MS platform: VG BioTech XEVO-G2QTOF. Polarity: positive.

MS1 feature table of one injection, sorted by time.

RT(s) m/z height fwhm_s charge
262 303.049 1.6e2 4 -
262 202.951 2.3e2 2 -
263 147.931 2.0e2 7 -
263 405.130 1.9e2 2 -
263 237.148 1.4e2 4 -
263 582.210 2.2e2 5 -
263 563.210 1.6e2 2 -
263 184.987 1.6e2 8 -
263 155.107 1.5e2 6 -
263 450.107 2.9e2 3 -
263 582.198 2.6e2 5 1
263 192.144 2.2e2 3 -
263 153.127 2.1e2 16 -
263 195.136 1.5e2 7 -
263 317.151 1.2e2 3 -
264 112.015 2.4e2 3 -
264 154.988 2.2e2 5 -
264 158.002 3.9e2 9 -
264 563.187 2.6e2 6 -
264 197.117 1.9e2 4 -
264 199.986 1.7e2 10 -
264 127.075 1.4e2 2 -
264 202.954 1.4e2 3 -
265 479.108 1.7e2 5 -
265 143.041 1.6e2 5 -
265 606.269 1.3e2 3 -
265 125.095 1.4e2 5 -
265 355.098 1.4e2 3 -
265 499.194 1.3e2 4 -
265 237.145 1.2e2 4 -
267 171.992 2.6e2 7 -
267 111.983 1.5e2 3 -
267 181.120 1.4e2 11 -
267 102.035 1.4e2 5 -
267 129.019 1.1e2 9 -
267 111.522 1.4e2 3 -
268 190.955 1.5e2 6 -
268 149.927 1.3e2 9 -
268 837.267 2.4e2 3 -
268 583.238 2.1e2 4 -
268 565.196 2.1e2 8 -
268 102.013 1.9e2 5 -
269 99.079 1.2e2 13 -
269 294.633 2.0e2 3 -
269 171.148 1.5e2 6 -
270 199.990 2.5e2 9 -
270 211.132 1.9e2 5 -
270 147.930 1.7e2 3 -
270 627.179 1.4e2 3 -
270 566.208 1.2e2 4 -
272 636.220 2.3e2 4 1
272 450.107 1.4e2 6 -
272 660.247 2.6e2 5 -
273 757.208 3.9e2 4 -
273 594.310 2.4e2 5 -
273 113.965 1.8e2 6 -
274 90.505 1.3e2 9 -
274 410.160 1.3e2 5 -
275 182.986 3.0e2 6 -
275 163.036 2.4e2 4 -
276 130.008 2.8e2 9 -
276 171.990 2.4e2 8 -
276 433.110 2.2e2 3 -
276 190.956 1.5e2 6 -
276 211.129 1.2e2 4 -
276 184.986 2.0e2 11 -
276 148.061 1.2e2 6 -
276 181.124 1.5e2 4 -
276 139.987 1.3e2 9 -
277 102.014 1.1e2 3 -
277 163.039 2.6e2 3 -
277 199.985 2.2e2 10 -
277 169.972 1.8e2 2 -
278 169.980 3.8e2 5 -
278 154.990 3.1e2 16 -
278 236.141 3.0e2 1 -
278 171.148 1.6e2 2 -
278 197.149 1.1e2 2 -
278 625.158 3.9e2 2 1
278 181.120 1.2e2 2 -
278 153.006 2.2e2 1 -
278 159.067 2.1e2 1 -
279 649.203 3.7e2 4 -
279 237.147 2.3e2 3 -
279 143.107 1.6e2 2 -
279 127.039 1.6e2 7 -
279 119.087 2.9e2 2 -
279 149.931 1.6e2 4 -
279 778.265 1.5e2 2 -
279 620.254 1.5e2 2 -
279 588.266 1.4e2 4 -
279 153.128 2.2e2 3 -
279 128.946 2.1e2 2 -
279 191.141 2.1e2 4 -
279 604.270 1.5e2 2 -
279 581.219 1.3e2 3 -
280 777.243 2.8e2 2 -
280 631.191 2.7e2 2 -
280 604.257 1.5e2 2 -
280 463.130 2.6e2 2 -
280 147.932 1.9e2 1 -
281 777.255 2.9e2 2 -
281 89.504 1.4e2 3 -
281 186.982 1.3e2 2 -
281 742.374 1.1e2 2 -
281 111.985 1.4e2 10 -
281 590.272 1.1e2 6 -
282 173.158 1.8e2 4 -
282 143.107 1.2e2 3 -
282 90.503 1.3e2 3 -
283 112.020 3.0e2 8 -
283 182.961 1.6e2 5 -
283 153.008 1.4e2 3 -
283 139.989 1.4e2 5 -
284 643.167 4.0e2 4 -
284 835.275 3.4e2 3 1
284 834.295 2.6e2 5 -
284 102.034 2.3e2 4 -
284 169.971 2.0e2 4 -
284 141.958 2.0e2 3 -
284 545.206 1.7e2 2 -
284 130.004 1.5e2 4 -
284 355.103 1.4e2 6 -
284 739.343 1.2e2 4 -
285 692.234 3.2e2 3 -
285 151.113 1.7e2 4 -
285 125.096 2.0e2 4 -
285 510.180 1.6e2 4 -
285 184.990 1.4e2 2 -
285 111.519 1.4e2 1 -
285 143.039 1.3e2 2 -
285 636.241 1.2e2 5 -
286 1006.646 2.9e2 2 -
286 635.230 2.8e2 5 -
286 835.293 1.8e2 6 -
286 583.224 1.7e2 2 -
286 705.231 1.6e2 2 -
286 567.207 1.6e2 4 -
286 509.172 2.0e2 2 -
286 159.965 1.2e2 6 -
287 113.964 1.5e2 3 -
287 877.979 1.6e2 3 -
287 195.948 1.2e2 5 -
288 877.773 2.3e2 4 -
288 143.108 1.3e2 4 -
288 762.276 2.1e2 5 -
288 604.263 1.7e2 2 -
288 877.374 1.3e2 3 1
290 184.986 1.7e2 7 -
290 99.080 1.4e2 14 -
290 837.274 1.3e2 3 -
290 106.085 1.3e2 5 -
291 184.982 2.8e2 7 -
291 630.189 2.4e2 4 -
291 509.180 1.3e2 4 -
291 139.985 1.2e2 5 -
291 631.204 1.2e2 6 -
291 186.980 1.2e2 9 -
291 562.413 2.7e2 4 -
291 163.036 2.4e2 4 -
293 195.994 1.2e2 6 -
293 141.956 1.1e2 6 -
294 877.783 1.3e2 4 -
294 779.255 1.8e2 5 -
294 147.932 1.2e2 8 -
294 188.960 1.2e2 4 -
294 211.132 1.5e2 4 -
295 139.989 1.7e2 2 -
295 655.173 1.1e2 2 -
295 609.180 1.8e2 2 -
295 428.208 3.1e2 2 -
296 819.266 1.6e2 1 -
296 545.198 3.5e2 2 1
296 199.986 1.7e2 3 -
296 191.142 3.9e2 3 -
296 171.994 2.2e2 3 -
296 153.129 1.3e2 2 -
296 527.193 3.7e2 3 1
296 439.203 2.4e2 2 -
296 421.183 1.5e2 3 -
296 163.040 3.0e2 5 -
296 125.093 1.4e2 3 -
297 128.951 4.0e2 5 -
297 112.018 3.8e2 3 -
297 618.249 3.3e2 2 -
297 137.095 1.1e2 3 -
297 155.107 2.4e2 1 -
297 457.214 2.4e2 2 -
297 209.152 1.5e2 7 -
297 133.100 1.4e2 4 -
297 188.958 2.0e2 2 -
297 182.983 1.5e2 2 -
297 819.280 1.4e2 1 -
297 128.953 2.4e2 1 -
297 582.216 1.8e2 1 -
297 878.170 1.4e2 2 -
298 630.286 2.3e2 2 -
298 449.099 1.7e2 1 -
298 202.953 1.2e2 1 -
298 159.967 1.2e2 2 -
